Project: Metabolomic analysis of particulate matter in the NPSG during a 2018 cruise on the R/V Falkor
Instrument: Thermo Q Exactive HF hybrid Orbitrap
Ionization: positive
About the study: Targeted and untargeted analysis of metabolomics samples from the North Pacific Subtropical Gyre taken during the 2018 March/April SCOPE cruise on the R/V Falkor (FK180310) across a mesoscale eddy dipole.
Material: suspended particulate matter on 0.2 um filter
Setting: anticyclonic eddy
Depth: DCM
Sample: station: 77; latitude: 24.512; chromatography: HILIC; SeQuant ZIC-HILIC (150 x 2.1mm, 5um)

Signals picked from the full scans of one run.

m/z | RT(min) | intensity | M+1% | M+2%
271.190 | 14.63 | 3.9e4 | - | -
376.196 | 14.63 | 3.9e4 | - | -
290.196 | 14.65 | 6.6e4 | - | -
304.977 | 14.65 | 5.1e4 | - | -
154.005 | 14.65 | 5.0e4 | - | -
261.133 | 14.65 | 4.9e4 | - | -
232.191 | 14.65 | 4.8e4 | - | -
352.233 | 14.65 | 4.5e4 | - | -
153.102 | 14.65 | 4.2e4 | - | -
251.164 | 14.65 | 4.2e4 | - | -
231.123 | 14.65 | 3.8e4 | - | -
346.222 | 14.66 | 6.4e4 | - | -
231.116 | 14.68 | 5.5e4 | - | -
360.238 | 14.68 | 4.2e4 | - | -
184.105 | 14.69 | 5.1e4 | - | -
179.143 | 14.69 | 5.0e4 | - | -
334.222 | 14.69 | 4.7e4 | - | -
167.143 | 14.69 | 4.3e4 | - | -
256.263 | 14.69 | 3.9e4 | - | -
220.118 | 14.71 | 4.1e4 | - | -
102.067 | 14.71 | 3.9e4 | - | -
275.149 | 14.71 | 3.8e4 | - | -
107.050 | 14.71 | 3.8e4 | - | -
138.055 | 14.72 | 4.7e4 | - | -
95.546 | 14.72 | 4.0e4 | - | -
96.089 | 14.72 | 3.8e4 | - | -
167.071 | 14.74 | 4.6e4 | - | -
390.248 | 14.74 | 4.0e4 | - | -
394.244 | 14.75 | 4.7e4 | - | -
410.239 | 14.75 | 4.2e4 | - | -
165.051 | 14.77 | 2.1e5 | - | -
253.180 | 14.77 | 5.1e4 | - | -
272.149 | 14.77 | 4.3e4 | - | -
184.075 | 14.78 | 6.2e4 | - | -
408.223 | 14.78 | 5.7e4 | - | -
83.050 | 14.78 | 4.1e4 | - | -
147.117 | 14.80 | 6.5e4 | - | -
184.181 | 14.80 | 5.1e4 | - | -
243.207 | 14.80 | 3.9e4 | - | -
125.986 | 14.80 | 3.9e4 | - | -
232.118 | 14.80 | 3.8e4 | - | -
153.102 | 14.81 | 4.0e4 | - | -
103.087 | 14.83 | 2.3e5 | - | -
89.071 | 14.83 | 2.2e5 | - | -
102.067 | 14.83 | 1.8e5 | - | -
126.103 | 14.83 | 1.5e5 | - | -
140.082 | 14.83 | 1.5e5 | - | -
131.082 | 14.83 | 1.2e5 | - | -
128.954 | 14.83 | 1.1e5 | - | -
120.973 | 14.83 | 1.0e5 | - | -
99.092 | 14.83 | 8.5e4 | - | -
117.103 | 14.83 | 8.2e4 | - | -
165.114 | 14.83 | 5.5e4 | - | -
292.139 | 14.83 | 4.3e4 | - | -
90.055 | 14.83 | 4.2e4 | - | -
259.118 | 14.83 | 3.9e4 | - | -
216.123 | 14.83 | 3.9e4 | - | -
140.107 | 14.84 | 4.3e4 | - | -
192.102 | 14.84 | 4.2e4 | - | -
142.002 | 14.86 | 5.6e4 | - | -
166.071 | 14.87 | 2.1e5 | - | -
195.088 | 14.87 | 3.9e4 | - | -
360.202 | 14.89 | 5.0e4 | - | -
185.154 | 14.89 | 4.6e4 | - | -
183.078 | 14.89 | 4.0e4 | - | -
139.087 | 14.89 | 3.8e4 | - | -
382.243 | 14.90 | 5.7e4 | - | -
115.557 | 14.90 | 4.4e4 | - | -
473.964 | 14.90 | 4.2e4 | - | -
153.127 | 14.92 | 5.0e4 | - | -
294.191 | 14.92 | 4.4e4 | - | -
231.123 | 14.93 | 4.1e4 | - | -
294.155 | 14.93 | 4.0e4 | - | -
436.254 | 14.95 | 4.6e4 | - | -
366.212 | 14.95 | 4.5e4 | - | -
175.112 | 14.95 | 4.3e4 | - | -
241.004 | 14.95 | 4.3e4 | - | -
94.546 | 14.96 | 2.5e5 | - | -
95.050 | 14.96 | 8.2e4 | - | -
287.149 | 14.96 | 4.7e4 | - | -
149.132 | 14.98 | 4.4e4 | - | -
130.933 | 14.98 | 4.3e4 | - | -
335.189 | 14.99 | 4.1e4 | - | -
138.028 | 15.04 | 1.3e5 | - | -
223.096 | 15.05 | 5.2e4 | - | -
244.118 | 15.05 | 3.9e4 | - | -
128.954 | 15.07 | 1.7e5 | - | -
131.082 | 15.07 | 5.9e4 | - | -
99.092 | 15.07 | 5.6e4 | - | -
130.098 | 15.07 | 5.3e4 | - | -
115.087 | 15.07 | 5.1e4 | - | -
95.049 | 15.12 | 7.0e4 | - | -
226.144 | 15.12 | 3.9e4 | - | -
277.199 | 15.13 | 4.2e4 | - | -
63.064 | 15.18 | 1.2e5 | - | -
335.189 | 15.18 | 4.0e4 | - | -
95.546 | 15.18 | 3.9e4 | - | -
320.170 | 15.21 | 5.8e4 | - | -
141.014 | 15.21 | 4.3e4 | - | -
93.022 | 15.22 | 4.6e4 | - | -
121.966 | 15.22 | 4.1e4 | - | -
216.123 | 15.22 | 4.0e4 | - | -
279.159 | 15.22 | 3.9e4 | - | -
273.170 | 15.24 | 3.9e4 | - | -
127.112 | 15.27 | 4.7e4 | - | -
418.243 | 15.27 | 4.5e4 | - | -
448.254 | 15.27 | 4.0e4 | - | -
284.295 | 15.27 | 3.8e4 | - | -
143.030 | 15.28 | 5.5e4 | - | -
227.212 | 15.28 | 4.8e4 | - | -
140.997 | 15.28 | 4.6e4 | - | -
143.070 | 15.28 | 3.8e4 | - | -
106.038 | 15.32 | 3.9e4 | - | -
111.067 | 15.32 | 3.9e4 | - | -
119.069 | 15.33 | 4.4e4 | - | -
112.062 | 15.35 | 4.2e4 | - | -
149.132 | 15.35 | 3.9e4 | - | -
98.995 | 15.36 | 9.2e4 | - | -
350.181 | 15.36 | 5.8e4 | - | -
249.185 | 15.36 | 4.2e4 | - | -
183.113 | 15.36 | 3.9e4 | - | -
364.233 | 15.38 | 8.6e4 | - | -
390.212 | 15.38 | 5.0e4 | - | -
125.020 | 15.38 | 4.4e4 | - | -
338.217 | 15.38 | 4.2e4 | - | -
202.108 | 15.38 | 3.9e4 | - | -
271.190 | 15.44 | 4.4e4 | - | -
314.997 | 15.45 | 1.3e5 | - | -
350.217 | 15.45 | 8.0e4 | - | -
192.102 | 15.45 | 4.4e4 | - | -
222.149 | 15.45 | 4.4e4 | - | -
225.123 | 15.45 | 3.9e4 | - | -
256.263 | 15.47 | 4.2e4 | - | -
232.118 | 15.47 | 3.9e4 | - | -
241.004 | 15.47 | 3.8e4 | - | -
246.134 | 15.50 | 5.0e4 | - | -
153.127 | 15.50 | 4.5e4 | - | -
73.065 | 15.51 | 6.5e4 | - | -
352.197 | 15.51 | 5.4e4 | - | -
285.030 | 15.51 | 5.0e4 | - | -
325.201 | 15.51 | 4.8e4 | - | -
352.233 | 15.51 | 4.3e4 | - | -
352.980 | 15.51 | 4.2e4 | - | -
165.113 | 15.51 | 4.1e4 | - | -
207.138 | 15.51 | 4.0e4 | - | -
275.149 | 15.51 | 3.9e4 | - | -
286.165 | 15.51 | 3.9e4 | - | -
295.190 | 15.51 | 3.8e4 | - | -
280.176 | 15.53 | 4.3e4 | - | -
128.107 | 15.53 | 4.2e4 | - | -
142.123 | 15.54 | 4.2e4 | - | -
173.081 | 15.56 | 5.5e4 | - | -
290.269 | 15.56 | 4.7e4 | - | -
266.160 | 15.56 | 4.6e4 | - | -
318.155 | 15.56 | 4.3e4 | - | -
83.050 | 15.56 | 4.2e4 | - | -
378.249 | 15.56 | 3.8e4 | - | -
126.041 | 15.57 | 1.8e5 | - | -
154.005 | 15.57 | 4.3e4 | - | -
272.186 | 15.57 | 4.1e4 | - | -
103.087 | 15.59 | 2.7e5 | - | -
102.067 | 15.59 | 2.5e5 | - | -
128.954 | 15.59 | 2.4e5 | - | -
126.103 | 15.59 | 2.3e5 | - | -
120.972 | 15.59 | 2.2e5 | - | -
113.071 | 15.59 | 1.6e5 | - | -
85.077 | 15.59 | 1.4e5 | - | -
140.082 | 15.59 | 1.3e5 | - | -
99.092 | 15.59 | 1.0e5 | - | -
117.102 | 15.59 | 8.9e4 | - | -
152.082 | 15.59 | 6.2e4 | - | -
179.997 | 15.59 | 5.5e4 | - | -
105.066 | 15.59 | 4.9e4 | - | -
139.087 | 15.59 | 4.5e4 | - | -
91.030 | 15.59 | 4.2e4 | - | -
269.035 | 15.60 | 1.2e5 | - | -
294.191 | 15.60 | 4.7e4 | - | -
292.139 | 15.60 | 4.5e4 | - | -
137.060 | 15.60 | 4.3e4 | - | -
366.212 | 15.60 | 3.8e4 | - | -
198.009 | 15.62 | 1.5e5 | - | -
406.243 | 15.62 | 5.0e4 | - | -
374.217 | 15.62 | 4.5e4 | - | -
227.018 | 15.65 | 1.5e5 | - | -
185.026 | 15.65 | 5.9e4 | - | -
126.091 | 15.65 | 4.4e4 | - | -
105.954 | 15.65 | 4.2e4 | - | -
94.546 | 15.66 | 2.8e5 | - | -
95.049 | 15.66 | 8.6e4 | - | -
142.002 | 15.66 | 5.2e4 | - | -
175.112 | 15.66 | 4.4e4 | - | -
95.546 | 15.66 | 4.2e4 | - | -
241.004 | 15.66 | 4.2e4 | - | -
297.049 | 15.66 | 3.8e4 | - | -
223.096 | 15.68 | 4.6e4 | - | -
149.132 | 15.68 | 4.1e4 | - | -
125.045 | 15.69 | 2.0e5 | - | -
212.212 | 15.69 | 5.9e4 | - | -
228.159 | 15.69 | 4.2e4 | - | -
279.159 | 15.69 | 4.0e4 | - | -
434.238 | 15.69 | 3.8e4 | - | -
332.170 | 15.71 | 4.0e4 | - | -
173.117 | 15.75 | 4.6e4 | - | -
231.123 | 15.75 | 4.1e4 | - | -
140.004 | 15.77 | 1.6e5 | - | -
226.021 | 15.77 | 1.3e5 | - | -
261.133 | 15.77 | 4.5e4 | - | -
95.049 | 15.79 | 7.9e4 | - | -
125.986 | 15.79 | 4.0e4 | - | -
170.068 | 15.80 | 1.5e5 | - | -
212.986 | 15.82 | 8.0e4 | - | -
220.118 | 15.83 | 4.0e4 | - | -
183.113 | 15.85 | 4.9e4 | - | -
140.015 | 15.86 | 3.8e4 | - | -
366.212 | 15.88 | 4.3e4 | - | -
229.107 | 15.92 | 4.7e4 | - | -
167.071 | 15.92 | 4.1e4 | - | -
277.199 | 15.92 | 4.0e4 | - | -
222.149 | 15.92 | 3.8e4 | - | -
84.081 | 15.97 | 4.4e4 | - | -
247.961 | 15.98 | 4.7e4 | - | -
334.222 | 16.00 | 4.7e4 | - | -
241.004 | 16.00 | 4.0e4 | - | -
181.048 | 16.03 | 6.7e4 | - | -
243.207 | 16.03 | 4.0e4 | - | -
95.050 | 16.04 | 9.1e4 | - | -
173.117 | 16.04 | 4.2e4 | - | -
337.204 | 16.04 | 3.8e4 | - | -
272.149 | 16.07 | 3.9e4 | - | -
138.055 | 16.09 | 3.8e4 | - | -
183.078 | 16.13 | 5.0e4 | - | -
196.097 | 16.13 | 4.6e4 | - | -
140.067 | 16.15 | 5.2e4 | - | -
231.123 | 16.18 | 4.1e4 | - | -
126.103 | 16.23 | 1.5e5 | - | -
147.113 | 16.23 | 6.1e4 | - | -
165.114 | 16.23 | 5.0e4 | - | -
282.970 | 16.23 | 4.3e4 | - | -
292.139 | 16.23 | 4.3e4 | - | -
179.997 | 16.23 | 4.3e4 | - | -
360.201 | 16.23 | 4.1e4 | - | -
124.038 | 16.24 | 1.7e5 | - | -
143.030 | 16.24 | 4.8e4 | - | -
154.005 | 16.27 | 5.2e4 | - | -
141.014 | 16.29 | 4.4e4 | - | -
143.067 | 16.30 | 5.5e4 | - | -
207.138 | 16.30 | 4.4e4 | - | -
414.980 | 16.30 | 4.0e4 | - | -
338.217 | 16.33 | 5.2e4 | - | -
352.233 | 16.33 | 3.8e4 | - | -
251.128 | 16.35 | 4.4e4 | - | -
280.175 | 16.35 | 3.9e4 | - | -
253.180 | 16.35 | 3.8e4 | - | -
231.123 | 16.36 | 3.8e4 | - | -
222.149 | 16.38 | 4.2e4 | - | -
94.546 | 16.39 | 2.7e5 | - | -
114.956 | 16.39 | 4.0e4 | - | -
350.181 | 16.39 | 3.8e4 | - | -
145.934 | 16.41 | 5.6e4 | - | -
418.243 | 16.41 | 4.7e4 | - | -
271.008 | 16.42 | 7.7e4 | - | -
266.223 | 16.42 | 7.6e4 | - | -
247.961 | 16.42 | 4.1e4 | - | -
95.049 | 16.44 | 7.2e4 | - | -
394.243 | 16.44 | 4.4e4 | - | -
149.132 | 16.45 | 4.1e4 | - | -
224.128 | 16.47 | 4.2e4 | - | -
228.131 | 16.47 | 3.8e4 | - | -
273.133 | 16.48 | 5.0e4 | - | -
138.055 | 16.48 | 4.0e4 | - | -
94.546 | 16.51 | 2.3e5 | - | -
89.071 | 16.56 | 2.9e5 | - | -
103.087 | 16.56 | 2.3e5 | - | -
126.103 | 16.56 | 2.3e5 | - | -
115.087 | 16.56 | 1.9e5 | - | -
113.071 | 16.56 | 1.6e5 | - | -
102.067 | 16.56 | 1.5e5 | - | -
140.082 | 16.56 | 1.4e5 | - | -
85.077 | 16.56 | 1.3e5 | - | -
112.087 | 16.56 | 1.1e5 | - | -
112.051 | 16.56 | 7.8e4 | - | -
267.976 | 16.56 | 6.1e4 | - | -
195.088 | 16.56 | 4.7e4 | - | -
101.108 | 16.56 | 4.5e4 | - | -
90.055 | 16.56 | 3.9e4 | - | -
158.165 | 16.56 | 3.8e4 | - | -
332.170 | 16.57 | 4.5e4 | - | -
140.015 | 16.57 | 4.2e4 | - | -
94.546 | 16.59 | 2.6e5 | - | -
394.244 | 16.59 | 3.9e4 | - | -
140.021 | 16.61 | 2.2e5 | - | -
137.060 | 16.61 | 4.5e4 | - | -
113.096 | 16.61 | 4.3e4 | - | -
119.069 | 16.61 | 3.8e4 | - | -
167.143 | 16.62 | 4.3e4 | - | -
183.033 | 16.62 | 3.8e4 | - | -
141.139 | 16.64 | 5.7e4 | - | -
184.181 | 16.65 | 5.4e4 | - | -
332.170 | 16.73 | 4.1e4 | - | -
149.133 | 16.73 | 4.1e4 | - | -
360.202 | 16.73 | 3.8e4 | - | -
154.005 | 16.74 | 4.2e4 | - | -
125.020 | 16.76 | 4.4e4 | - | -
140.107 | 16.76 | 3.9e4 | - | -
290.269 | 16.77 | 3.9e4 | - | -
199.006 | 16.79 | 1.9e5 | - | -
131.070 | 16.79 | 6.6e4 | - | -
132.965 | 16.79 | 4.2e4 | - | -
232.118 | 16.79 | 4.1e4 | - | -
414.981 | 16.80 | 4.1e4 | - | -
225.123 | 16.80 | 4.0e4 | - | -
94.547 | 16.82 | 2.2e5 | - | -
231.123 | 16.83 | 4.0e4 | - | -
126.103 | 16.85 | 2.1e5 | - | -
140.082 | 16.85 | 1.6e5 | - | -
103.087 | 16.85 | 1.5e5 | - | -
130.098 | 16.85 | 1.2e5 | - | -
112.087 | 16.85 | 1.2e5 | - | -
136.087 | 16.85 | 7.5e4 | - | -
117.103 | 16.85 | 5.1e4 | - | -
139.087 | 16.85 | 5.1e4 | - | -
105.066 | 16.85 | 4.7e4 | - | -
236.953 | 16.85 | 4.5e4 | - | -
165.114 | 16.85 | 4.3e4 | - | -
138.066 | 16.85 | 4.3e4 | - | -
224.128 | 16.85 | 4.1e4 | - | -
292.139 | 16.91 | 4.8e4 | - | -
315.180 | 16.91 | 4.1e4 | - | -
157.980 | 16.92 | 7.8e4 | - | -
183.078 | 16.94 | 4.6e4 | - | -
243.207 | 16.95 | 3.8e4 | - | -
153.127 | 16.97 | 4.1e4 | - | -
352.980 | 16.99 | 4.7e4 | - | -
280.176 | 16.99 | 4.0e4 | - | -
297.170 | 17.00 | 4.0e4 | - | -
143.067 | 17.00 | 4.0e4 | - | -
224.037 | 17.00 | 3.9e4 | - | -
95.049 | 17.03 | 7.0e4 | - | -
311.185 | 17.03 | 4.2e4 | - | -
141.014 | 17.05 | 4.7e4 | - | -
192.102 | 17.05 | 4.1e4 | - | -
94.546 | 17.08 | 2.6e5 | - | -
143.070 | 17.11 | 4.9e4 | - | -
80.050 | 17.14 | 2.0e5 | - | -
143.154 | 17.14 | 6.7e4 | - | -
316.212 | 17.14 | 5.4e4 | - | -
152.039 | 17.14 | 4.6e4 | - | -
338.217 | 17.14 | 3.9e4 | - | -
167.047 | 17.15 | 1.3e5 | - | -
266.160 | 17.15 | 3.8e4 | - | -
334.222 | 17.17 | 4.6e4 | - | -
126.103 | 17.17 | 4.4e4 | - | -
229.107 | 17.17 | 4.3e4 | - | -
228.159 | 17.17 | 4.2e4 | - | -
95.050 | 17.18 | 7.2e4 | - | -
294.191 | 17.18 | 5.2e4 | - | -
223.097 | 17.18 | 5.2e4 | - | -
292.139 | 17.18 | 4.4e4 | - | -
220.118 | 17.18 | 3.8e4 | - | -
94.546 | 17.20 | 2.7e5 | - | -
214.144 | 17.21 | 5.1e4 | - | -
119.069 | 17.21 | 4.0e4 | - | -
259.118 | 17.21 | 3.8e4 | - | -
436.254 | 17.23 | 4.1e4 | - | -
95.546 | 17.23 | 3.9e4 | - | -
277.199 | 17.23 | 3.8e4 | - | -
201.039 | 17.24 | 1.9e5 | - | -
173.117 | 17.24 | 4.4e4 | - | -
143.107 | 17.24 | 3.8e4 | - | -
184.105 | 17.24 | 3.8e4 | - | -
233.980 | 17.26 | 9.1e4 | - | -
253.180 | 17.26 | 3.9e4 | - | -
98.097 | 17.27 | 6.0e4 | - | -
100.113 | 17.30 | 1.3e5 | - | -
209.154 | 17.30 | 4.6e4 | - | -
257.933 | 17.32 | 5.5e4 | - | -
297.170 | 17.33 | 3.8e4 | - | -
95.049 | 17.35 | 6.7e4 | - | -
382.244 | 17.38 | 4.3e4 | - | -
83.050 | 17.38 | 3.9e4 | - | -
292.139 | 17.40 | 4.8e4 | - | -
176.026 | 17.40 | 4.2e4 | - | -
138.055 | 17.41 | 4.2e4 | - | -
94.546 | 17.43 | 2.6e5 | - | -
272.149 | 17.43 | 4.0e4 | - | -
251.128 | 17.44 | 4.1e4 | - | -
270.011 | 17.46 | 7.2e4 | - | -
110.009 | 17.46 | 4.1e4 | - | -
231.983 | 17.47 | 2.6e5 | 26 | -
240.022 | 17.47 | 1.5e5 | - | -
437.997 | 17.47 | 6.4e4 | - | -
136.022 | 17.47 | 4.4e4 | - | -
332.170 | 17.47 | 4.0e4 | - | -
341.196 | 17.49 | 4.6e4 | - | -
156.983 | 17.52 | 7.0e4 | - | -
130.933 | 17.52 | 5.3e4 | - | -
241.019 | 17.53 | 1.6e5 | - | -
396.970 | 17.53 | 6.8e4 | - | -
190.957 | 17.53 | 5.9e4 | - | -
112.084 | 17.53 | 4.2e4 | - | -
